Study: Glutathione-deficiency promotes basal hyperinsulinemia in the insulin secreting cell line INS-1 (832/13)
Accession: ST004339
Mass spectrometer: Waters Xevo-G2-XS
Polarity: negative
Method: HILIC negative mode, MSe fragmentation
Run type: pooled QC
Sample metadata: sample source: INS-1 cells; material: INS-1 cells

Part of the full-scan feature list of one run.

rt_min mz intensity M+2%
0.11 255.232 4.4e5 -
0.11 283.263 2.5e5 -
0.35 387.157 5.5e5 -
0.36 398.937 7.5e5 -
0.36 239.068 3.6e5 -
0.38 346.974 3.9e6 -
0.38 368.976 3.3e6 -
0.40 307.195 5.5e6 -
0.40 422.231 3.9e6 -
0.40 187.006 3.6e6 -
0.40 279.163 2.4e6 -
0.40 321.212 2.0e6 -
0.40 349.242 1.6e5 -
0.40 662.445 1.3e5 -
0.41 474.290 1.2e7 -
0.41 465.308 1.2e7 -
0.41 293.180 5.9e6 -
0.41 381.234 4.0e6 -
0.41 421.226 3.4e6 -
0.41 395.249 2.2e6 -
0.41 309.176 1.9e6 -
0.41 439.271 1.4e6 -
0.41 96.959 1.0e5 -
0.43 473.283 1.4e7 -
0.43 325.185 1.3e7 -
0.43 265.146 2.8e6 -
0.43 425.258 1.6e6 -
0.43 469.284 1.1e6 -
0.43 367.226 2.9e5 -
0.43 411.243 2.5e5 -
0.45 339.202 1.8e7 -
0.45 325.364 7.7e6 -
0.45 340.203 7.3e6 -
0.45 327.184 7.1e6 -
0.45 341.198 1.6e6 -
0.45 183.013 1.6e6 -
0.45 417.210 7.1e5 -
0.45 481.296 1.9e5 -
0.45 226.018 1.6e5 -
0.45 119.049 1.1e5 -
